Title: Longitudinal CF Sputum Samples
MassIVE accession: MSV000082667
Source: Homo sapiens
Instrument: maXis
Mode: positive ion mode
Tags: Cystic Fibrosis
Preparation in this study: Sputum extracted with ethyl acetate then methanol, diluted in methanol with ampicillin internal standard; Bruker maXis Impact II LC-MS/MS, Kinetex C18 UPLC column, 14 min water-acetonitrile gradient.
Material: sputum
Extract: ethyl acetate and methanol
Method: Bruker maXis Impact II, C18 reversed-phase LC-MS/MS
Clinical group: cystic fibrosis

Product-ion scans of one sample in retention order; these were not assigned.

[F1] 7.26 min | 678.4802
184.071 / 100
291.231 / 17
185.073 / 16
165.087 / 9
133.079 / 9
292.234 / 9
247.203 / 8
317.245 / 6
513.215 / 5
535.309 / 5
95.095 / 5
475.227 / 5
89.056 / 5
116.986 / 5
364.230 / 5
211.133 / 5
257.982 / 5
86.091 / 5
167.095 / 5
579.525 / 5
335.259 / 5
608.385 / 5
663.458 / 5
410.334 / 5
87.038 / 4
605.543 / 4
222.061 / 4
365.262 / 4

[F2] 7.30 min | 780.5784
184.070 / 100
337.265 / 29
363.291 / 20
341.299 / 17
482.331 / 16
361.267 / 13
410.258 / 13
392.284 / 13
339.291 / 12
97.059 / 11
338.275 / 11
346.354 / 11
173.127 / 11
591.566 / 11
389.299 / 11
269.224 / 10
109.099 / 10
163.108 / 10
418.313 / 10
696.010 / 10
605.545 / 10
186.072 / 10
477.226 / 10
512.781 / 10
444.327 / 9
527.255 / 9
184.042 / 9
482.383 / 9

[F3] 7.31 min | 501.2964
461.263 / 100
341.304 / 25
443.254 / 17
477.225 / 7
495.237 / 6
342.311 / 6
195.001 / 5
462.260 / 4
120.962 / 4
176.989 / 3
145.992 / 3
164.006 / 3
364.969 / 2
308.943 / 2
479.235 / 1
479.772 / 1
478.229 / 1
167.086 / 1
228.183 / 1
361.268 / 1
121.097 / 1
381.296 / 1
216.055 / 1
473.182 / 1
333.168 / 1
345.660 / 1

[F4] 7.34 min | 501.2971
461.262 / 100
341.304 / 23
443.256 / 13
477.231 / 6
120.961 / 5
462.271 / 5
495.247 / 4
194.999 / 3
480.272 / 3
363.287 / 3
342.309 / 3
145.994 / 3
478.228 / 2
381.289 / 2
140.061 / 2
361.278 / 2
364.971 / 2
355.143 / 2
249.269 / 2
121.097 / 1
498.514 / 1
190.960 / 1
461.349 / 1
487.272 / 1
99.039 / 1
133.080 / 1
164.003 / 1
172.944 / 1

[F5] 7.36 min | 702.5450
184.070 / 100
339.290 / 57
337.272 / 40
266.281 / 10
364.261 / 8
104.103 / 8
279.266 / 7
338.272 / 6
340.294 / 5
247.239 / 5
563.533 / 4
111.113 / 3
341.307 / 3
265.249 / 3
121.100 / 3
564.541 / 3
285.296 / 3
561.511 / 3
185.070 / 3
564.611 / 3
438.288 / 3
667.242 / 3
157.121 / 3
311.262 / 2
149.130 / 2
162.025 / 2
93.064 / 2
391.277 / 2

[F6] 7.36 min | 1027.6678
546.353 / 100
547.356 / 28
524.372 / 20
525.372 / 7
487.277 / 7
104.102 / 7
488.277 / 3
550.398 / 3
613.275 / 3
546.481 / 3
547.306 / 3
670.356 / 2
502.283 / 2
184.070 / 2
548.377 / 2
556.849 / 2
525.741 / 2
1023.837 / 2
804.994 / 2
911.990 / 2
603.522 / 2
341.310 / 2
506.372 / 2
751.396 / 2
932.553 / 2
483.335 / 2
120.078 / 2
287.179 / 2

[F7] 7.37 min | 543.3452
487.278 / 100
104.102 / 33
543.343 / 13
488.283 / 10
513.810 / 6
506.358 / 6
341.302 / 5
146.977 / 5
506.288 / 2
514.324 / 1
507.355 / 1
361.291 / 1
503.244 / 1

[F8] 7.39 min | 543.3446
487.278 / 100
104.103 / 29
543.346 / 18
488.284 / 12
341.304 / 5
506.359 / 5
146.975 / 3
513.812 / 3
514.311 / 3
529.365 / 3
443.246 / 3
506.287 / 2
319.227 / 2
256.273 / 2
524.385 / 2
184.069 / 2
524.421 / 2
508.522 / 2
523.522 / 2
500.798 / 2
373.706 / 2
488.215 / 2
504.250 / 2
509.318 / 2
534.267 / 2
503.378 / 2
419.042 / 2
488.338 / 2

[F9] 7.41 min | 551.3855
184.069 / 100
461.263 / 17
341.302 / 17
185.073 / 8
124.994 / 7
462.277 / 6
339.219 / 5
404.203 / 5
342.305 / 5
207.988 / 5
310.313 / 5
110.018 / 4
177.973 / 4
210.077 / 4
320.975 / 4
86.092 / 4
381.190 / 4
524.366 / 4
209.080 / 4
511.227 / 4
252.126 / 4
183.093 / 4
267.155 / 4
549.304 / 4
535.340 / 4
534.760 / 4
495.220 / 3
287.079 / 3

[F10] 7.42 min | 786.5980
184.070 / 100
605.546 / 26
603.533 / 21
604.536 / 7
786.602 / 5
606.553 / 4
185.073 / 4
339.289 / 3
341.301 / 3
124.995 / 2
352.289 / 1
163.144 / 1
207.992 / 1
337.271 / 1

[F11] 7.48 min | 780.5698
184.070 / 100
337.273 / 45
361.267 / 22
605.544 / 13
341.302 / 12
387.300 / 11
780.564 / 11
638.555 / 10
592.546 / 10
444.327 / 9
95.084 / 9
641.582 / 8
389.302 / 8
744.974 / 8
269.222 / 8
639.566 / 8
235.181 / 8
638.583 / 8
109.098 / 7
141.156 / 7
420.330 / 7
167.105 / 6
209.078 / 6
322.209 / 6
104.106 / 6
395.309 / 6
149.122 / 6
115.955 / 6

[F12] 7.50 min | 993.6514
468.343 / 100
450.334 / 43
466.326 / 33
469.346 / 32
425.299 / 29
341.309 / 19
526.304 / 19
550.394 / 19
572.366 / 17
366.149 / 15
526.387 / 11
527.247 / 11
107.047 / 10
274.089 / 9
908.841 / 9
340.293 / 9
469.444 / 8
838.620 / 8
264.109 / 8
555.330 / 7
792.959 / 7
242.147 / 7
712.420 / 7
502.899 / 7
701.306 / 7
478.232 / 7
366.967 / 7
490.322 / 7

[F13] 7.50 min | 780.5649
184.071 / 100
337.271 / 31
339.288 / 17
387.291 / 14
639.586 / 13
363.284 / 11
599.502 / 9
606.549 / 8
600.509 / 7
723.496 / 7
780.554 / 7
341.301 / 6
730.397 / 6
760.806 / 6
338.268 / 6
433.717 / 6
127.141 / 6
93.039 / 5
169.099 / 5
640.571 / 5
431.026 / 5
335.172 / 5
333.303 / 5
359.076 / 5
181.089 / 5
310.664 / 5
551.286 / 5
187.136 / 5

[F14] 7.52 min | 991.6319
466.328 / 100
467.332 / 20
526.309 / 17
341.303 / 8
524.368 / 7
468.343 / 6
448.316 / 5
294.306 / 4
421.267 / 4
508.298 / 4
184.070 / 3
342.305 / 3
525.375 / 3
392.297 / 3
312.327 / 3
423.287 / 3
155.007 / 2
198.056 / 2
974.944 / 2
527.320 / 2
168.064 / 2
509.311 / 2
482.325 / 2
204.084 / 2
169.087 / 2
469.352 / 2
211.141 / 2
177.107 / 2

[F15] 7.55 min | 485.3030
445.267 / 100
176.989 / 15
312.326 / 10
294.311 / 9
427.259 / 8
341.303 / 8
461.233 / 8
479.250 / 6
313.334 / 4
308.937 / 3
446.272 / 3
365.296 / 3
79.058 / 3
480.247 / 3
466.323 / 2
295.802 / 2
346.962 / 2
290.944 / 2
303.288 / 2
448.268 / 2
428.278 / 2
448.313 / 2
223.091 / 2
485.301 / 2
173.017 / 2
120.958 / 2
216.977 / 2
326.956 / 2

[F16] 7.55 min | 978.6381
466.328 / 100
510.390 / 91
511.397 / 25
467.333 / 18
510.289 / 11
312.322 / 10
468.340 / 7
104.103 / 6
512.389 / 5
294.312 / 5
448.331 / 5
423.286 / 4
513.391 / 3
198.046 / 3
313.324 / 3
511.285 / 2
341.323 / 2
510.481 / 2
942.542 / 2
509.374 / 2
184.069 / 2
744.138 / 2
751.064 / 1
409.191 / 1
975.613 / 1
201.124 / 1
508.374 / 1
529.189 / 1

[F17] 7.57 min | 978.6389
466.327 / 100
510.387 / 56
467.332 / 23
511.392 / 19
509.379 / 8
508.371 / 7
510.291 / 6
104.104 / 6
312.323 / 4
295.318 / 4
294.316 / 4
449.328 / 3
468.314 / 3
512.400 / 3
448.313 / 3
133.051 / 3
466.409 / 3
690.222 / 2
833.969 / 2
895.155 / 2
159.112 / 2
546.344 / 2
943.165 / 2
928.950 / 2
184.070 / 2
915.217 / 2
185.073 / 2
509.430 / 2

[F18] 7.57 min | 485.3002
445.268 / 100
341.302 / 22
446.267 / 13
342.303 / 10
176.988 / 7
365.299 / 6
194.999 / 6
294.307 / 6
310.307 / 5
149.138 / 5
312.326 / 5
250.962 / 4
364.983 / 4
247.000 / 4
101.037 / 4
401.127 / 4
482.201 / 4
197.073 / 4
256.968 / 4
427.266 / 4
292.176 / 3
140.989 / 3
479.244 / 3
321.278 / 3
426.307 / 3
428.264 / 3
184.066 / 3
304.167 / 3

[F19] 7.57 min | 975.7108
466.325 / 100
510.389 / 68
508.373 / 66
509.380 / 35
511.396 / 31
294.315 / 9
510.307 / 9
630.611 / 9
467.331 / 9
104.103 / 8
264.273 / 8
511.293 / 7
613.604 / 7
508.308 / 7
956.742 / 6
268.095 / 6
779.443 / 5
602.610 / 5
532.383 / 5
311.139 / 5
448.319 / 5
296.321 / 5
467.068 / 5
363.292 / 4
474.474 / 4
955.716 / 4
198.047 / 4
307.179 / 4

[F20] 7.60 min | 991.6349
466.330 / 100
468.344 / 16
448.326 / 13
366.140 / 13
527.332 / 11
510.388 / 11
618.284 / 11
155.006 / 10
917.497 / 10
867.764 / 9
530.350 / 9
757.981 / 9
563.267 / 9
164.009 / 9
712.829 / 9
508.378 / 9
557.300 / 9
392.291 / 9
866.119 / 9
612.599 / 8
820.638 / 8
495.357 / 8
292.099 / 7
840.489 / 7
886.942 / 7
196.093 / 7
339.283 / 7
531.307 / 7

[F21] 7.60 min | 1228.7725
366.141 / 100
367.138 / 23
168.060 / 10
528.190 / 9
368.143 / 8
520.507 / 8
204.091 / 8
862.625 / 7
844.609 / 7
761.590 / 6
682.574 / 6
690.244 / 5
1210.773 / 5
702.539 / 5
845.620 / 4
321.931 / 4
529.183 / 4
369.194 / 4
367.202 / 3
747.635 / 3
521.520 / 3
1209.728 / 3
522.517 / 3
522.556 / 3
169.068 / 3
909.550 / 3
528.327 / 3
184.063 / 3

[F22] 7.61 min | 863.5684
603.535 / 100
605.547 / 60
604.536 / 48
606.558 / 21
184.070 / 15
601.506 / 9
264.291 / 9
345.277 / 9
207.995 / 7
342.305 / 6
520.502 / 6
135.113 / 6
95.085 / 6
343.316 / 5
429.336 / 5
102.085 / 5
321.169 / 5
227.061 / 5
441.209 / 5
221.915 / 5
123.115 / 5
379.284 / 5
766.576 / 5
599.488 / 5
361.264 / 4
136.068 / 4
284.018 / 4
370.179 / 4

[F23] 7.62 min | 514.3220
341.301 / 100
342.304 / 43
184.070 / 35
104.099 / 21
173.018 / 19
473.299 / 15
99.040 / 11
326.295 / 11
457.143 / 10
177.086 / 9
86.092 / 9
123.111 / 9
105.106 / 9
354.241 / 9
294.314 / 9
95.079 / 8
153.089 / 8
179.065 / 8
281.136 / 8
270.017 / 7
98.979 / 7
166.056 / 7
156.006 / 7
450.252 / 7
351.152 / 7
157.115 / 7
301.112 / 6
323.132 / 6

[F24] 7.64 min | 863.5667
603.534 / 100
605.546 / 71
604.533 / 60
606.551 / 16
267.260 / 10
265.251 / 8
184.069 / 8
204.083 / 6
619.734 / 6
239.232 / 6
779.440 / 6
521.510 / 5
527.315 / 5
225.187 / 5
507.275 / 5
520.501 / 5
330.278 / 5
768.572 / 5
603.705 / 5
804.250 / 5
387.288 / 5
578.514 / 5
203.072 / 4
503.203 / 4
207.992 / 4
433.365 / 4
634.355 / 4
209.074 / 4

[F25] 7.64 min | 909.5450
283.017 / 100
629.545 / 41
184.070 / 35
909.546 / 35
628.525 / 28
632.579 / 14
649.515 / 14
286.987 / 12
452.285 / 11
631.574 / 11
177.161 / 10
907.516 / 10
906.476 / 10
185.078 / 10
809.730 / 9
140.065 / 9
268.108 / 9
301.030 / 9
629.309 / 8
798.629 / 8
123.113 / 8
399.245 / 8
203.179 / 8
654.286 / 8
598.740 / 8
430.188 / 7
205.195 / 7
471.219 / 7

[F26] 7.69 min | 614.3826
138.051 / 100
264.266 / 85
168.062 / 46
366.135 / 40
521.510 / 40
204.084 / 37
186.073 / 35
520.507 / 34
282.278 / 27
502.501 / 19
169.065 / 18
97.023 / 16
522.505 / 15
126.053 / 15
490.498 / 12
521.553 / 12
365.707 / 12
202.119 / 11
252.269 / 11
367.144 / 11
265.257 / 11
503.497 / 10
558.408 / 10
198.966 / 10
235.143 / 9
118.081 / 9
138.079 / 9
227.088 / 9

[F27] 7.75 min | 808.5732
184.070 / 100
207.996 / 22
808.570 / 11
185.075 / 7
627.529 / 7
605.555 / 6
606.546 / 5
625.508 / 5
603.531 / 5
146.977 / 4
361.279 / 4
339.284 / 4
337.263 / 4
749.501 / 4
363.283 / 4
446.328 / 3
750.519 / 3
629.545 / 3
691.488 / 3
119.080 / 2
806.565 / 2
204.088 / 2
690.461 / 2
81.028 / 2
620.549 / 2
772.523 / 2
743.557 / 2
344.232 / 2

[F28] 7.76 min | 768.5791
184.069 / 100
629.555 / 13
709.508 / 12
768.583 / 8
279.263 / 4
577.525 / 4
339.294 / 4
378.277 / 3
185.076 / 3
361.273 / 3
386.271 / 3
624.497 / 3
627.531 / 3
307.215 / 3
389.300 / 3
625.566 / 3
159.094 / 2
306.290 / 2
647.149 / 2
765.623 / 2
136.071 / 2
379.269 / 2
397.208 / 2
609.943 / 2
274.089 / 2
150.129 / 2
354.328 / 2
538.276 / 2

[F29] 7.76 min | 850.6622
184.069 / 100
808.001 / 14
185.071 / 12
850.655 / 8
344.681 / 6
411.197 / 5
134.031 / 5
480.010 / 5
661.592 / 4
83.077 / 4
143.076 / 4
577.516 / 4
615.761 / 4
818.383 / 4
577.472 / 4
186.076 / 4
248.145 / 4
283.261 / 4
173.126 / 4
521.267 / 4
124.993 / 3
469.329 / 3
522.420 / 3
714.352 / 3
815.760 / 3
844.033 / 3
769.369 / 3
297.126 / 3

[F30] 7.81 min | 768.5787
184.071 / 100
709.514 / 11
629.548 / 11
768.577 / 9
627.530 / 5
125.014 / 5
630.553 / 5
766.559 / 4
577.529 / 4
341.306 / 4
506.500 / 3
164.989 / 3
265.268 / 3
580.544 / 3
578.510 / 3
301.264 / 3
283.966 / 3
353.277 / 3
625.545 / 3
351.185 / 3
149.127 / 3
339.298 / 3
365.291 / 3
109.093 / 2
185.075 / 2
489.329 / 2
86.094 / 2
255.121 / 2

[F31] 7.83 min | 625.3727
622.030 / 100
264.266 / 31
623.035 / 31
184.068 / 10
616.884 / 8
534.152 / 7
622.408 / 7
366.137 / 7
388.128 / 7
623.414 / 7
495.231 / 6
245.939 / 6
263.073 / 6
622.214 / 6
227.919 / 6
105.063 / 6
623.323 / 6
132.082 / 6
123.075 / 5
616.371 / 5
226.043 / 5
252.284 / 5
563.239 / 5
429.375 / 5
367.180 / 5
153.048 / 5
501.351 / 5
151.072 / 5

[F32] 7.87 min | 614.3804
264.266 / 100
138.050 / 86
520.507 / 78
204.085 / 59
168.062 / 52
186.074 / 40
265.270 / 27
502.498 / 24
521.510 / 23
366.139 / 21
139.055 / 17
126.052 / 12
282.274 / 11
504.514 / 10
144.061 / 7
522.512 / 7
169.065 / 6
503.502 / 5
256.260 / 5
98.054 / 4
252.262 / 4
614.372 / 4
266.263 / 4
319.235 / 3
490.512 / 3
283.285 / 3
491.496 / 3
241.068 / 3

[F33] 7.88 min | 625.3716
622.028 / 100
264.267 / 33
623.038 / 27
265.274 / 15
459.184 / 8
366.142 / 8
497.255 / 8
367.134 / 7
460.683 / 7
341.295 / 6
395.318 / 6
592.952 / 6
310.306 / 6
337.097 / 6
343.307 / 6
521.510 / 5
240.245 / 5
433.262 / 5
205.093 / 5
129.063 / 5
484.314 / 5
197.128 / 5
502.487 / 5
382.282 / 4
283.021 / 4
371.212 / 4
425.259 / 4
339.275 / 4

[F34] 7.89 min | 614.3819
264.267 / 100
138.051 / 88
520.508 / 84
168.063 / 58
204.085 / 53
186.074 / 44
366.138 / 37
521.514 / 26
502.499 / 22
126.050 / 14
265.267 / 13
504.515 / 13
169.065 / 8
503.503 / 8
282.279 / 8
144.060 / 8
252.270 / 8
266.276 / 5
367.137 / 5
490.495 / 5
187.076 / 5
139.054 / 4
145.044 / 4
283.291 / 4
253.267 / 3
505.510 / 3
267.121 / 3
368.138 / 3

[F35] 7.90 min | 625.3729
622.027 / 100
264.267 / 40
623.031 / 24
616.381 / 12
616.876 / 11
520.506 / 10
186.075 / 9
289.135 / 9
145.046 / 8
186.120 / 8
325.208 / 8
251.084 / 7
522.515 / 7
535.355 / 7
387.172 / 7
537.268 / 7
184.074 / 7
366.134 / 6
324.132 / 6
569.227 / 6
439.336 / 6
252.276 / 6
205.117 / 6
335.221 / 6
367.139 / 6
199.153 / 6
282.270 / 6
442.710 / 6

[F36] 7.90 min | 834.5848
184.071 / 100
834.581 / 17
651.537 / 15
577.519 / 15
185.079 / 11
361.268 / 9
653.569 / 9
578.528 / 8
776.588 / 8
798.549 / 7
749.568 / 6
429.173 / 6
576.507 / 6
99.074 / 6
262.046 / 6
832.587 / 6
346.894 / 6
747.489 / 5
606.551 / 5
830.551 / 5
189.167 / 5
184.155 / 5
229.977 / 5
145.077 / 4
198.052 / 4
392.263 / 4
122.096 / 4
266.293 / 4

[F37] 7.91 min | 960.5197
237.120 / 100
238.125 / 18
441.206 / 18
956.553 / 17
704.304 / 14
447.196 / 13
295.137 / 13
941.718 / 13
480.338 / 12
546.271 / 12
843.438 / 12
838.511 / 11
705.316 / 11
761.319 / 11
881.436 / 10
319.137 / 10
683.361 / 10
783.456 / 10
848.543 / 10
890.997 / 10
791.939 / 10
881.811 / 10
782.372 / 9
881.126 / 9
901.035 / 9
899.013 / 9
518.266 / 9
704.350 / 9

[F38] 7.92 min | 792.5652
605.549 / 100
184.070 / 58
606.553 / 56
603.529 / 12
607.558 / 9
185.074 / 8
604.536 / 8
339.289 / 7
341.305 / 7
352.282 / 6
354.303 / 4
789.609 / 3
265.248 / 3
788.607 / 3
735.533 / 3
249.252 / 3
608.558 / 3
119.083 / 2
97.098 / 2
186.074 / 2
106.044 / 2
653.553 / 2
149.125 / 2
353.280 / 2
267.266 / 2
340.298 / 2
164.009 / 2
342.314 / 2

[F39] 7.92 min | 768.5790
184.070 / 100
768.576 / 11
629.541 / 9
185.073 / 7
389.306 / 7
577.514 / 5
164.986 / 5
627.530 / 4
709.514 / 4
111.113 / 4
361.272 / 4
204.078 / 3
628.541 / 3
208.006 / 3
766.477 / 3
138.051 / 3
164.003 / 3
528.481 / 3
681.440 / 3
630.537 / 2
401.242 / 2
711.527 / 2
203.142 / 2
341.305 / 2
632.499 / 2
176.060 / 2
518.497 / 2
173.127 / 2

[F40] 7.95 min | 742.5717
184.070 / 100
603.536 / 16
605.545 / 14
683.485 / 6
604.535 / 6
86.091 / 5
146.977 / 4
339.284 / 3
742.566 / 3
310.306 / 3
684.501 / 3
184.127 / 2
123.109 / 2
697.469 / 2
362.289 / 2
537.493 / 2
85.097 / 2
370.220 / 2
726.529 / 2
105.058 / 1
601.510 / 1
138.133 / 1
137.114 / 1
164.088 / 1
306.274 / 1
337.278 / 1
701.333 / 1
185.068 / 1

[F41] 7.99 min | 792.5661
605.550 / 100
184.070 / 59
606.553 / 55
604.534 / 13
603.534 / 12
607.555 / 9
339.284 / 6
185.076 / 6
341.311 / 6
267.266 / 5
789.621 / 5
788.614 / 5
265.250 / 4
186.075 / 3
124.995 / 3
352.287 / 3
342.315 / 3
285.287 / 3
353.289 / 2
608.567 / 2
735.528 / 2
123.111 / 2
790.620 / 2
95.079 / 2
422.277 / 2
605.706 / 2
99.080 / 2
247.237 / 2

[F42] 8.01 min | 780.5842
184.071 / 100
337.274 / 35
641.582 / 13
389.310 / 13
185.075 / 11
363.287 / 8
637.568 / 8
330.280 / 7
361.276 / 7
119.083 / 7
294.178 / 6
600.516 / 6
121.096 / 5
778.562 / 5
146.978 / 5
605.544 / 5
723.501 / 5
204.091 / 5
302.133 / 5
606.551 / 5
168.061 / 5
581.351 / 4
156.084 / 4
333.302 / 4
250.151 / 4
362.271 / 4
520.010 / 4
268.268 / 4

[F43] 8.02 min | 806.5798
184.071 / 100
337.269 / 16
606.553 / 12
361.273 / 11
620.561 / 9
625.526 / 9
605.563 / 8
804.599 / 7
667.591 / 7
341.303 / 7
338.277 / 6
146.981 / 6
186.082 / 6
603.537 / 6
627.537 / 6
746.516 / 5
97.097 / 5
749.499 / 5
133.081 / 5
362.278 / 5
601.528 / 4
361.224 / 4
137.127 / 4
261.256 / 4
618.558 / 4
343.186 / 4
141.123 / 4
802.537 / 4

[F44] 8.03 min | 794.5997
184.071 / 100
605.550 / 53
606.552 / 52
607.552 / 19
341.305 / 8
735.522 / 6
608.561 / 5
267.265 / 4
655.578 / 4
339.290 / 4
137.126 / 4
265.250 / 3
186.075 / 3
656.566 / 3
354.304 / 3
738.543 / 3
185.075 / 3
421.274 / 3
95.077 / 3
589.554 / 3
653.549 / 3
204.082 / 3
194.999 / 3
155.008 / 2
197.117 / 2
603.533 / 2
372.189 / 2
657.589 / 2

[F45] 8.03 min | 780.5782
184.069 / 100
361.270 / 14
640.582 / 13
337.265 / 13
387.289 / 12
339.284 / 11
337.284 / 11
363.284 / 10
639.579 / 10
641.590 / 9
91.051 / 9
362.279 / 8
389.307 / 8
146.980 / 8
637.552 / 6
723.472 / 6
597.485 / 6
340.298 / 5
333.262 / 5
94.065 / 5
778.537 / 5
512.401 / 5
418.306 / 5
341.303 / 5
365.304 / 5
470.264 / 5
591.540 / 5
147.984 / 5

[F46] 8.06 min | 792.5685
605.549 / 100
184.070 / 64
606.554 / 39
604.538 / 14
607.550 / 11
603.535 / 9
352.286 / 6
341.296 / 4
185.074 / 4
265.250 / 4
267.267 / 4
204.086 / 3
789.616 / 3
788.622 / 3
95.082 / 2
121.099 / 2
149.128 / 2
735.536 / 2
422.279 / 2
155.006 / 2
353.279 / 2
168.059 / 2
97.097 / 2
123.114 / 2
419.237 / 1
339.288 / 1
608.561 / 1
98.101 / 1

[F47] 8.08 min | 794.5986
184.071 / 100
605.546 / 75
606.551 / 74
607.556 / 25
655.565 / 12
339.290 / 10
611.533 / 8
267.259 / 7
186.072 / 7
653.561 / 6
265.250 / 6
735.545 / 5
656.568 / 5
608.553 / 5
421.256 / 5
177.090 / 4
609.556 / 4
251.036 / 4
184.187 / 4
268.278 / 3
123.111 / 3
198.972 / 3
124.995 / 3
138.049 / 3
136.118 / 3
366.136 / 3
105.061 / 3
606.633 / 3

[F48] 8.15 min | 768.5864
184.070 / 100
768.585 / 20
709.512 / 18
146.977 / 9
563.535 / 8
710.523 / 8
629.552 / 5
627.531 / 3
711.519 / 3
625.504 / 3
630.547 / 3
585.519 / 3
565.557 / 2
766.590 / 2
564.543 / 2
195.003 / 2
630.584 / 2
587.800 / 2
365.319 / 2
185.074 / 2
313.279 / 2
362.279 / 2
644.301 / 2
361.288 / 2
94.070 / 2
578.522 / 2
109.060 / 1
282.279 / 1

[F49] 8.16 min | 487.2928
319.107 / 100
375.172 / 85
263.048 / 58
376.171 / 27
320.110 / 23
183.073 / 10
365.236 / 9
347.297 / 8
264.042 / 7
123.115 / 7
189.164 / 7
177.102 / 6
393.158 / 6
389.052 / 6
248.960 / 6
128.975 / 6
347.151 / 6
232.128 / 5
359.259 / 5
256.274 / 5
360.121 / 5
230.142 / 5
243.083 / 5
485.356 / 5
452.180 / 5
291.143 / 5
377.181 / 4
432.230 / 4

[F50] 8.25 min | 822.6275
184.070 / 100
185.072 / 10
820.613 / 7
822.634 / 7
617.512 / 6
341.314 / 6
820.541 / 6
577.517 / 5
634.588 / 5
361.286 / 4
113.136 / 4
509.291 / 4
333.167 / 3
680.568 / 3
159.115 / 3
229.126 / 3
313.251 / 3
308.294 / 3
123.039 / 3
144.070 / 3
508.367 / 3
135.112 / 3
756.571 / 3
234.122 / 3
709.480 / 3
149.087 / 3
370.353 / 3
490.299 / 3

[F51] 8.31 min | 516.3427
473.297 / 100
176.987 / 55
474.307 / 33
475.331 / 13
331.210 / 10
146.001 / 9
516.344 / 9
393.334 / 9
109.095 / 8
475.369 / 7
141.089 / 7
195.000 / 7
309.935 / 7
340.353 / 6
362.349 / 6
254.104 / 6
332.158 / 6
455.286 / 6
330.153 / 5
475.282 / 5
230.094 / 5
